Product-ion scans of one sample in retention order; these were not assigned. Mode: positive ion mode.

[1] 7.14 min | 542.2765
        mz  abundance
  116.0699        100
  136.0755         30
  155.0803         11
  183.1488         18
  213.0870         13
  229.1542         12
  261.1076         10
  284.1615         11
  337.2235         13
  429.7277          8
  437.2099         15
  485.7378         12
  528.2817         16
  542.2825          7

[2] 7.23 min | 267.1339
        mz  abundance
  115.0523          6
  144.0546          4
  155.0484          4
  200.0461         14
  201.0529          4
  211.0387         12
  224.0840          4
  225.0910          5
  228.0424         23
  239.0329          7
  241.0523          8
  255.0264          4
  256.0367        100
  257.0382          7

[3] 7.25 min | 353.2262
        mz  abundance
  120.0788         12
  134.9542          9
  136.9729         26
  141.0067          8
  166.9943          8
  167.9557          9
  184.1536          9
  197.0876          9
  198.0385          9
  220.0860          8
  220.1111          8
  235.0570          8
  351.2248          9
  353.2299        100

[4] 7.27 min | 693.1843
        mz  abundance
  179.0485         46
  219.0892         16
  220.0966         89
  221.0994         15
  233.0586         19
  283.1210         17
  296.1273         43
  308.0914         97
  309.1349         38
  310.1418         29
  311.1516         92
  312.1545         18
  342.1158        100
  343.1190         21

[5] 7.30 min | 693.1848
        mz  abundance
  179.0488         38
  210.0130         13
  219.0895         22
  220.0970         85
  233.0599         15
  296.1280         42
  297.1305         14
  308.0918        100
  309.1353         32
  310.1430         27
  311.1510         82
  339.0554         13
  342.1162         98
  343.1179         17

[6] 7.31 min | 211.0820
        mz  abundance
   98.0589          9
  115.0534         21
  138.1274          5
  140.0488         12
  142.0649          6
  166.0643          8
  167.0605         25
  168.0679         14
  169.0758        100
  170.0786         12
  185.0706          5
  192.0670          9
  193.0761         78
  194.0786         10

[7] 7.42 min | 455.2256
        mz  abundance
   99.0903          3
  126.1017        100
  127.1036          5
  128.1167          4
  144.1137          3
  233.1034          3
  296.1284          6
  324.1955          4
  352.1890         16
  353.1957          5
  366.2184          4
  383.2420          4
  394.2146          5
  411.2407         10

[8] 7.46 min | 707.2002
        mz  abundance
  130.0495          3
  177.0319          3
  211.0204          6
  220.0967         11
  233.1042          6
  265.0304          6
  306.1489          3
  308.0908          4
  324.1593        100
  325.1627         23
  326.1671          3
  340.0632          8
  356.1312         27
  357.1354          5

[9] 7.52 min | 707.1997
        mz  abundance
  130.0495          7
  211.1421          7
  220.0959          7
  229.1524          7
  265.0302          7
  296.1278          5
  306.1496          5
  308.0880          6
  324.1596        100
  325.1621         26
  326.2081          9
  340.0652          7
  356.1315         29
  357.1374          8

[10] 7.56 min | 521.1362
        mz  abundance
  134.0262         84
  219.0886         11
  220.0969         56
  268.0972         20
  283.1199        100
  284.1258         26
  296.1273         27
  309.1351         18
  310.1428         46
  311.1510         40
  324.1579         11
  342.1155         44
  343.1192         11
  388.1216         39

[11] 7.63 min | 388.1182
        mz  abundance
  136.9731         78
  147.0252         21
  149.0228         18
  154.9848         18
  214.9874         16
  228.0476         27
  230.9616         13
  248.9709         10
  250.0891         12
  340.1000         10
  341.1328         37
  368.0955         13
  385.1209        100
  386.1256         21

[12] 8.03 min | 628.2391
        mz  abundance
  291.1020         19
  408.1595         15
  434.1377         13
  438.1689         12
  448.1551         13
  465.1804         62
  466.1818         17
  476.1495         12
  494.1592        100
  495.1616         31
  511.1863         71
  512.1885         22
  611.2173         15
  628.2452         14

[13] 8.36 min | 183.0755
        mz  abundance
   97.9682         32
  115.0531        100
  126.9676         21
  127.0529         30
  128.0615         79
  128.9364         33
  129.0697         61
  141.0680         18
  153.0692         83
  154.0761         39
  155.0598         40
  155.0853         94
  164.0613         18
  165.0703         88

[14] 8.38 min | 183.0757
        mz  abundance
   97.9674         40
  115.0535        100
  126.9662         27
  127.0529         28
  128.0611         38
  128.9367         29
  129.0674         54
  141.0699         31
  152.0626         45
  153.0691         89
  154.0767         36
  155.0584         26
  155.0858         82
  165.0702         60

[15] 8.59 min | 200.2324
        mz  abundance
   98.0587        100
  100.0746         43
  101.0106         16
  114.9706         28
  115.0540         35
  117.9336         33
  124.1087         46
  143.0800         21
  153.0670         31
  154.0734         89
  155.0604         26
  155.0808         35
  169.1316         38
  197.1288         26

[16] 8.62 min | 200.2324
        mz  abundance
   98.0591        100
   99.0900         17
  102.9282         14
  115.0625         18
  116.9746         77
  117.9338         17
  124.1109         56
  147.1163         14
  154.0745         86
  157.0413         14
  169.1324         47
  190.0768         26
  197.1275         52
  200.2349         33

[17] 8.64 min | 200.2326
        mz  abundance
   98.0590        100
  106.9915         21
  116.9774         27
  117.0690         24
  118.0640         22
  124.1112         63
  124.9667         19
  128.0581         20
  153.0661         22
  154.0736         85
  155.0589         18
  169.1335         53
  189.0669         20
  197.1261         53

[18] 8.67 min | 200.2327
        mz  abundance
   98.0585        100
  100.0754         29
  112.9562         22
  124.1118         63
  128.0588         35
  137.0707         26
  141.1380         31
  142.0385         18
  154.0741         39
  155.0781         31
  169.1330         28
  189.0700         22
  197.1291         33
  197.1473         20

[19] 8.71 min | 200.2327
        mz  abundance
   98.0584        100
  100.0740         16
  106.9886         16
  110.0572         17
  115.0556         15
  116.9737         30
  117.9346         14
  120.0449         17
  124.1101         33
  126.0770         19
  130.0763         14
  154.0738         66
  169.1351         30
  197.1281         15

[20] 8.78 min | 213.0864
        mz  abundance
  103.0527         29
  107.0480        100
  115.0534          9
  121.0278         10
  128.0610         18
  135.0434         45
  151.0530          9
  152.0615         63
  165.0697         70
  166.0761         22
  167.0852         25
  176.0617         20
  177.0694         14
  213.0898          9

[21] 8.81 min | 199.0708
        mz  abundance
   98.0590         17
  115.0524         19
  128.0610         24
  151.0537         21
  152.0609        100
  153.0676         42
  154.0734         34
  165.0709         43
  166.0736         22
  167.0842         15
  176.0626         15
  177.0702         13
  181.0658         30
  197.0567         14

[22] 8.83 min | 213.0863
        mz  abundance
  103.0529         25
  107.0478        100
  109.0267          9
  115.0533          9
  128.0612         11
  135.0435         60
  141.0693          9
  152.0611         53
  165.0700         59
  166.0762         18
  167.0848         26
  176.0614         15
  177.0690         18
  194.0719         11

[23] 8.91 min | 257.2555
        mz  abundance
  103.0531         17
  107.0478         73
  108.0513         10
  123.0435         10
  135.0432         96
  136.0477         11
  152.0613         34
  165.0697         35
  166.0770         13
  167.0852         34
  177.0691         25
  195.0798         24
  213.0909        100
  214.0935         22

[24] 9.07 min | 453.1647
        mz  abundance
  107.9664         16
  119.0848         22
  135.0781         25
  160.1085         19
  172.9889         16
  237.0063         16
  254.1125         16
  255.0818         15
  293.0529         20
  338.2357         17
  375.1779         18
  409.3781         34
  419.2222         16
  453.1669        100

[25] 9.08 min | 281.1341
        mz  abundance
  105.0324          7
  107.0848         17
  115.0534          7
  135.0780         12
  191.0851         64
  192.0927        100
  193.0960         15
  202.0788         24
  203.0843         29
  204.0914         15
  205.1015         13
  219.0793          9
  220.0881         97
  221.0916         13

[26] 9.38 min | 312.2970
        mz  abundance
   95.0839         19
  100.0739         19
  136.9295         17
  136.9739         82
  156.8884         21
  175.0317         17
  215.2134         16
  237.1941         20
  242.2479        100
  243.2519         30
  259.1322         16
  285.1355         17
  295.2767         31
  312.2999         63

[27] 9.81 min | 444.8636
        mz  abundance
   95.0835         15
  114.0910         42
  142.0837         33
  185.1734          7
  213.1584         31
  244.2361          8
  268.2607          9
  269.2669         19
  299.2577         36
  300.2610        100
  301.2621         18
  326.2434         14
  351.3399          8
  441.2901          8

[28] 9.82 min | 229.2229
        mz  abundance
   99.1168          2
  115.0528          2
  116.9707          2
  128.9615          1
  134.9789          1
  170.1880          2
  172.2056         56
  173.2100         11
  191.0811          1
  202.0777          3
  229.2267        100

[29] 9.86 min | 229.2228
        mz  abundance
   97.9674          4
  101.9508          3
  102.9298          4
  115.0512          5
  117.9832          4
  125.0845          4
  128.9355          4
  128.9501          5
  145.9286          6
  172.2058        100
  173.2089          6
  181.0972         15
  191.0879          7
  202.0750          5

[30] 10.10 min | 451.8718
        mz  abundance
  114.0908         53
  142.0845         53
  155.0116          9
  185.1636         51
  213.1594         60
  285.2415         29
  311.2610         10
  326.2433        100
  327.2470         29
  336.2266          9
  345.7979         18
  365.3516         21
  439.3308         14
  451.8733         72

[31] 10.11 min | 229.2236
        mz  abundance
   97.0648          8
   97.9666          9
  118.9641          7
  124.9682          8
  127.9736          8
  144.0809          7
  168.0645          7
  168.0819          7
  181.0977         15
  186.2239         13
  191.0879         10
  202.0752          8
  227.1149          7
  229.2275        100

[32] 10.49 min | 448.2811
        mz  abundance
  114.0899         51
  135.1200         25
  169.0533         22
  175.0351         32
  186.8983         22
  212.1652         21
  224.0859         35
  225.0899         28
  303.0161         22
  336.2248         23
  355.2304         32
  374.1705         22
  445.3138        100
  446.3188         22

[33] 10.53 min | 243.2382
        mz  abundance
   97.0633         35
   97.0996         47
   98.0590         22
  103.0543         37
  105.0694         96
  107.0838         44
  111.0788         38
  120.0805        100
  121.1028         32
  125.0957         23
  135.1162         61
  139.1116         28
  154.0729         48
  186.2254         23

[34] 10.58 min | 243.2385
        mz  abundance
   98.0581         20
  105.0674         20
  120.0800        100
  122.0950         26
  128.0619         38
  129.0695         16
  136.9280         16
  138.9130         20
  148.9643         18
  153.8926         21
  154.0734         76
  169.1055         17
  186.2199         62
  217.1326         22

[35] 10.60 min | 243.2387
        mz  abundance
   98.0579         29
  103.0521         11
  105.0681         41
  114.9850         15
  115.0522         10
  120.0823         42
  124.1111         10
  130.0234         11
  130.0907         11
  153.8923         12
  154.0716         30
  186.2226        100
  187.2265         21
  205.0960         13

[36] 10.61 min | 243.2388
        mz  abundance
   98.0586          3
   99.1150          3
  103.0534          2
  105.0679          4
  120.0802          4
  124.1182          2
  154.0747          4
  165.0686          2
  168.9207          2
  186.2217         32
  187.2246          7
  200.2378          5
  227.0432          1
  243.2425        100

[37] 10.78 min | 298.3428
        mz  abundance
   95.0485          2
   95.0839          4
   97.0285          1
  107.0853          1
  134.9547          1
  137.0942          3
  139.0383          2
  220.0874          1
  225.1499          2
  239.1625          1
  253.1813          2
  295.2262         26
  296.2289          6
  298.3459        100

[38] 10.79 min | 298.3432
        mz  abundance
   95.0849          2
  103.0538          1
  109.0646          1
  111.0427          1
  113.0209          1
  119.9563          1
  197.1126          1
  223.1340          1
  225.1458          3
  226.1489          1
  239.1631          2
  295.2263         25
  296.2297          7
  298.3462        100

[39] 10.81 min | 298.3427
        mz  abundance
   95.0840          3
  105.0691          1
  134.9539          1
  192.0917          1
  196.0721          1
  197.1182          1
  225.1481          3
  239.1657          1
  253.1788          1
  285.1402          1
  295.2260         27
  295.2674          1
  296.2292          5
  298.3463        100

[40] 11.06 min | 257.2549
        mz  abundance
   95.0853         38
   97.0979         19
  101.9483         19
  121.0134         14
  123.1162         19
  134.9552         15
  135.0425         14
  154.0737         17
  162.9441         15
  167.0712         58
  177.0636         14
  200.2362        100
  201.2376         37
  244.1008         15

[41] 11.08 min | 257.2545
        mz  abundance
  101.9505         10
  107.0838         10
  117.9574          9
  119.9588          8
  133.0037          7
  136.9279          8
  138.9092          7
  160.9115          7
  162.9491         10
  167.0725         36
  182.9483          8
  199.8587          8
  200.2367        100
  201.2397         24

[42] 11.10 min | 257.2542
        mz  abundance
  109.0987          1
  142.1562          1
  153.9523          1
  163.8822          1
  164.9611          1
  166.0660          1
  167.0740          4
  169.0812          1
  175.0542          1
  181.0770          1
  200.2373         45
  201.2389          6
  255.1560          1
  257.2582        100

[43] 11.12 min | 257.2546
        mz  abundance
   97.0995          1
   99.1186          1
  101.9490          1
  115.9637          1
  119.9538          1
  134.9549          1
  135.0406          1
  167.0735          2
  168.0786          1
  200.2366         35
  201.2397          4
  202.2450          1
  211.2161          1
  257.2583        100

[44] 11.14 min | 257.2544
        mz  abundance
   99.1166          3
  101.9478          5
  119.9565          3
  120.9958          3
  134.9552          3
  135.0421          3
  166.0636          3
  167.0743          9
  178.9443          5
  183.0929          4
  198.2218          5
  200.2376        100
  201.2397         16
  202.2454          5

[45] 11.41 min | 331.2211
        mz  abundance
  101.0011         30
  119.0831         25
  130.0851         30
  147.1097         25
  152.9504         33
  154.9472         61
  156.9420         35
  171.1516         25
  175.0326         24
  184.1729         22
  185.1687         48
  213.1581         21
  309.2447         23
  331.2211        100

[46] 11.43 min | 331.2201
        mz  abundance
  101.9486         23
  126.0898         18
  133.1001         17
  152.9510         21
  154.9445         33
  156.9434         26
  157.9397         18
  175.0358         32
  178.9436         18
  187.2229         18
  213.1621         34
  252.8742         20
  260.1948         17
  331.2244        100

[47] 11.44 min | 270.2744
        mz  abundance
   98.9832          9
  102.0904         32
  118.9233          8
  126.9789          6
  139.9982         14
  149.1607          7
  152.0685         12
  158.1538        100
  159.1566         10
  166.0646          8
  167.0729         17
  168.0774         11
  180.0817         32
  181.0850          9

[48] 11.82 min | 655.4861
        mz  abundance
  102.0658          3
  117.0907          3
  133.0856          4
  333.2400        100
  333.2961          2
  334.2433         22
  335.2429          3
  345.2400         59
  346.2431         12
  363.2510          4

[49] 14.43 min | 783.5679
        mz  abundance
  301.1411          4
  393.2971        100
  394.3006         23
  395.3031          3
  413.2658         55
  414.2693         13

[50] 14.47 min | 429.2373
        mz  abundance
  129.9860          6
  158.9642        100
  160.9636          6
  168.1403          7
  176.9780          6
  184.8872         20
  191.0070          7
  203.0427          6
  218.0411          6
  226.9516         38
  393.2979         25
  427.2165         17
  427.2443         14
  427.3296         12

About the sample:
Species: Photorhabdus or Xenorhabdus
Mass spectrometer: impact
Preparation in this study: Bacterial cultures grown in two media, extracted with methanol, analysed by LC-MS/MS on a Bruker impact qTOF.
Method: Bruker impact qTOF LC-MS/MS
Extract: methanol
Material: bacterial culture extract
Project: PhotoXeno Thai screen
Accession: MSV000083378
